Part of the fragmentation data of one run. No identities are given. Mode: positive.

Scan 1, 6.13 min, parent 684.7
m/z 110.4 1000; 684.7 443; 437.1 208; 155.1 173; 70.7 171; 265.9 119; 243.9 107; 84.6 71; 408.8 62; 176.0 56; 248.8 56; 86.6 55; 438.1 48; 130.2 47; 287.9 37; 83.6 35; 147.1 29; 323.1 27; 101.5 27; 259.9 27; 220.9 26; 111.4 25.

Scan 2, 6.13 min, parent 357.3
m/z 70.7 1000; 84.6 478; 181.0 473; 83.6 425; 86.6 402; 208.9 308; 339.2 229; 132.3 223; 207.9 222; 228.9 183; 180.0 174; 84.6 97; 56.8 92; 131.3 65; 182.0 65; 241.9 52; 72.7 52; 225.9 44; 244.9 42; 208.9 40; 101.5 36; 116.3 35.

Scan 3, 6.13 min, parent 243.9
m/z 70.7 1000; 86.6 338; 84.6 263; 84.6 245; 72.7 202; 147.2 155; 142.1 146; 130.2 143; 183.0 139; 130.3 115; 129.3 106; 183.0 84; 57.8 73; 85.6 68; 157.1 65; 199.0 64; 169.0 61; 110.4 60; 181.0 60; 152.1 57; 153.1 56; 60.8 54.

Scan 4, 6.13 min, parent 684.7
m/z 110.4 1000; 684.7 869; 437.1 267; 265.9 243; 155.1 227; 243.9 220; 70.7 108; 228.9 85; 248.8 62; 305.0 59; 130.2 47; 438.1 41; 111.4 40; 147.1 40; 287.9 40; 408.8 38; 84.6 38; 323.1 36; 266.9 31; 544.7 31; 113.4 30; 86.6 27.

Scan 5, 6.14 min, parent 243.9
m/z 70.7 1000; 86.6 414; 84.6 277; 84.6 246; 61.8 222; 142.1 178; 183.0 173; 110.4 166; 147.2 166; 130.3 140; 129.3 135; 80.6 130; 86.6 128; 56.8 118; 151.2 118; 170.0 118; 87.6 111; 196.9 101; 58.8 99; 173.0 99; 79.1 92; 155.1 89.

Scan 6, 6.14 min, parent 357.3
m/z 70.7 1000; 181.0 514; 84.6 478; 86.6 436; 83.6 307; 208.9 272; 132.3 235; 228.9 231; 207.9 217; 339.2 196; 180.0 190; 84.6 75; 225.9 72; 56.8 47; 72.7 43; 340.2 41; 131.3 38; 243.9 38; 110.4 38; 209.9 33; 101.5 29; 147.1 28.

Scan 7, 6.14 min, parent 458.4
m/z 228.9 1000; 116.3 786; 228.9 747; 84.6 702; 86.6 597; 183.0 590; 72.7 547; 70.7 307; 118.3 275; 229.9 142; 210.9 111; 229.9 91; 184.0 70; 69.7 67; 73.7 45; 117.3 41; 55.8 36; 85.6 32; 87.6 32; 56.8 26; 211.9 26; 227.9 23.

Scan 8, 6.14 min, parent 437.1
m/z 110.4 1000; 187.9 151; 84.6 147; 155.1 142; 70.7 131; 323.1 113; 93.5 96; 84.6 92; 147.1 91; 86.6 90; 265.9 90; 83.6 76; 248.8 75; 180.0 66; 122.3 62; 156.1 58; 146.1 57; 204.9 55; 129.3 54; 136.2 52; 188.9 52; 205.9 46.

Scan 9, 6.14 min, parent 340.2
m/z 70.7 1000; 110.4 791; 155.1 266; 86.6 209; 265.9 139; 130.2 109; 147.1 108; 84.6 98; 83.6 84; 248.8 79; 305.0 62; 101.5 53; 185.9 50; 287.9 45; 71.7 44; 323.1 42; 111.4 42; 93.5 40; 243.9 37; 226.9 36; 247.9 28; 115.4 26.

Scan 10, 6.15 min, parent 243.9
m/z 70.7 1000; 84.6 403; 86.6 359; 147.2 176; 84.6 156; 104.4 130; 183.0 118; 147.1 116; 133.2 91; 65.7 89; 130.2 89; 129.3 81; 185.0 81; 83.6 79; 100.5 79; 158.1 77; 72.7 75; 175.0 75; 68.7 73; 95.5 71; 156.1 71; 57.8 69.

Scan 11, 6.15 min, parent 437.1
m/z 110.4 1000; 84.6 231; 86.6 192; 155.1 153; 70.7 131; 265.9 126; 187.9 120; 111.4 115; 101.5 100; 93.5 90; 84.6 81; 323.1 81; 72.7 76; 188.9 70; 248.8 68; 176.0 67; 60.8 66; 115.4 65; 71.7 64; 83.6 64; 189.9 64; 305.0 57.

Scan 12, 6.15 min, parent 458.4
m/z 228.9 1000; 228.9 824; 84.6 760; 183.0 758; 116.3 667; 72.7 573; 86.6 545; 118.3 363; 70.7 270; 210.9 155; 229.9 153; 229.9 107; 117.3 73; 69.7 71; 184.0 48; 138.2 44; 84.6 42; 155.1 34; 85.6 34; 227.9 30; 119.3 29; 55.8 29.

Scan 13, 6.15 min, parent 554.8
m/z 202.9 1000; 136.2 880; 70.7 407; 119.3 110; 91.5 79; 203.9 78; 186.9 71; 137.2 66; 159.1 63; 71.7 30; 366.4 28; 88.5 26; 114.3 20.

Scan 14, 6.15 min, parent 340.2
m/z 70.7 1000; 110.4 747; 155.1 215; 86.6 196; 265.9 123; 147.1 102; 84.6 96; 130.2 90; 83.6 83; 248.8 78; 287.9 50; 323.1 48; 93.5 45; 305.0 45; 71.7 42; 101.5 41; 111.4 39; 243.9 33; 185.9 30; 226.9 29; 220.9 25; 247.9 23.

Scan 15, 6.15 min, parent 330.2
m/z 70.7 1000; 216.9 913; 86.6 326; 217.9 78; 71.7 71; 69.7 54; 198.9 38; 72.7 29; 84.6 29; 183.0 26; 84.6 22.

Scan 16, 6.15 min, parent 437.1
m/z 110.4 1000; 70.7 120; 155.1 106; 111.4 98; 86.6 93; 265.9 90; 187.9 83; 136.2 83; 248.8 82; 83.6 78; 202.9 71; 323.1 64; 408.8 63; 204.9 60; 72.7 50; 116.3 48; 188.9 48; 81.6 45; 118.3 42; 84.6 41; 146.1 40; 120.3 36.

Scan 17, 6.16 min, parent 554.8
m/z 202.9 1000; 136.2 842; 70.7 335; 203.9 101; 119.3 96; 137.2 66; 186.9 58; 91.5 55; 159.1 36; 366.4 30.

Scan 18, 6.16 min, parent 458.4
m/z 228.9 1000; 183.0 749; 84.6 742; 228.9 673; 116.3 625; 72.7 526; 86.6 506; 118.3 372; 70.7 215; 210.9 172; 229.9 133; 229.9 107; 184.0 77; 110.4 65; 69.7 52; 73.7 41; 55.8 37; 117.3 37; 85.6 36; 141.2 30; 138.2 30; 84.6 27.

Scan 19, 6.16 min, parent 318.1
m/z 86.6 1000; 84.6 530; 143.2 209; 132.3 189; 189.0 187; 169.0 161; 141.2 151; 102.4 133; 56.8 91; 84.6 87; 70.7 75; 110.4 51; 87.6 50; 96.5 43; 85.6 42; 159.1 39; 172.0 33; 129.3 29; 253.9 28; 171.9 27; 67.7 25; 186.9 23.

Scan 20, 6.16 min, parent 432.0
m/z 70.7 1000; 157.1 403; 185.0 264; 187.9 206; 146.1 144; 102.4 131; 226.9 124; 118.3 120; 344.2 119; 228.9 102; 60.8 85; 84.6 80; 204.9 78; 198.9 72; 86.6 66; 314.0 63; 118.3 50; 72.7 46; 71.7 46; 202.9 44; 183.0 40; 432.0 35.

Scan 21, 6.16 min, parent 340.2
m/z 70.7 1000; 110.4 769; 155.1 215; 86.6 203; 265.9 146; 147.1 115; 83.6 98; 84.6 95; 130.2 93; 248.8 63; 305.0 55; 287.9 55; 71.7 53; 323.1 50; 93.5 48; 111.4 43; 185.9 42; 226.9 40; 101.5 40; 243.9 34; 247.9 25; 115.4 22.

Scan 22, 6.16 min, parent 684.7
m/z 110.4 1000; 684.7 441; 437.1 226; 155.1 164; 265.9 126; 243.9 118; 248.8 64; 70.7 62; 176.0 61; 84.6 60; 83.6 54; 111.4 52; 147.1 51; 101.5 49; 86.6 46; 408.8 45; 141.2 36; 305.0 33; 220.9 32; 168.0 32; 123.3 31; 323.1 29.

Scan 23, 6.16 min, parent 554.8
m/z 202.9 1000; 136.2 896; 70.7 393; 203.9 98; 91.5 88; 137.2 82; 186.9 80; 119.3 76; 159.1 62; 366.4 22; 88.5 21.

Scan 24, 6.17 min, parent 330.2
m/z 70.7 1000; 216.9 939; 86.6 340; 217.9 93; 210.9 70; 183.0 67; 69.7 62; 71.7 43; 98.5 28; 198.9 25; 84.6 23.

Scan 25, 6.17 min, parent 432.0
m/z 70.7 1000; 157.1 456; 185.0 345; 187.9 212; 228.9 116; 102.4 116; 226.9 112; 72.7 90; 84.6 88; 198.9 88; 344.2 85; 118.3 85; 60.8 81; 314.0 78; 204.9 76; 86.6 74; 183.0 70; 146.1 63; 246.9 58; 144.2 51; 158.1 48; 186.0 34.

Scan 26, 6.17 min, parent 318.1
m/z 86.6 1000; 84.6 587; 189.0 280; 132.3 273; 143.2 270; 169.0 179; 102.4 176; 141.2 174; 87.6 111; 56.8 100; 70.7 66; 113.4 64; 85.6 53; 84.6 48; 253.9 46; 186.9 44; 159.1 42; 69.7 40; 110.4 39; 124.3 39; 142.2 35; 171.9 33.

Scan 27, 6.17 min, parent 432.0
m/z 70.7 1000; 157.1 454; 185.0 355; 102.4 158; 228.9 150; 226.9 122; 60.8 119; 187.9 114; 344.2 114; 84.6 106; 183.0 86; 118.3 85; 146.1 79; 314.0 73; 204.9 71; 72.7 63; 432.0 62; 86.6 61; 158.1 54; 198.9 49; 71.7 49; 229.9 33.

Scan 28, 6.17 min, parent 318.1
m/z 86.6 1000; 84.6 875; 132.3 414; 189.0 365; 143.2 285; 102.4 212; 169.0 185; 70.7 163; 56.8 135; 141.2 102; 69.7 87; 159.1 85; 87.6 79; 120.3 73; 113.4 62; 186.9 62; 84.6 54; 110.4 54; 142.2 50; 171.0 48; 70.7 46; 129.3 44.

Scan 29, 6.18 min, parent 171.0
m/z 69.7 1000; 86.6 986; 97.5 639; 98.5 385; 114.4 377; 73.7 369; 171.0 347; 114.3 185; 130.2 120; 126.3 116; 95.5 97; 113.3 93; 72.7 85; 56.8 81; 69.7 81; 86.5 77; 67.7 75; 87.6 75; 154.1 75; 142.2 53; 166.1 53; 116.0 32.

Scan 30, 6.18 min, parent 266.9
m/z 70.7 1000; 84.6 543; 84.6 262; 129.3 253; 86.6 178; 72.7 104; 56.8 103; 74.7 89; 81.6 68; 69.7 63; 68.7 61; 70.7 57; 83.6 56; 87.6 56; 98.5 46; 125.3 46; 155.1 39; 179.0 30; 169.0 29; 183.0 27; 167.0 24; 167.1 24.

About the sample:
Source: Pseudomonas aeruginosa
Mass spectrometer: timsTOF Pro
Study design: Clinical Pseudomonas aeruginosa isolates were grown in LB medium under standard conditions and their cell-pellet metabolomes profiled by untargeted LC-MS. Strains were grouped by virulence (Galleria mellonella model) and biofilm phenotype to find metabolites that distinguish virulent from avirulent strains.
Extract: methanol
Medium: LB medium
Method: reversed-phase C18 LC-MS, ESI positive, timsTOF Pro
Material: bacterial cell pellet
Strain: isolate MHH16050
Time: grown to OD600 about 2
Project: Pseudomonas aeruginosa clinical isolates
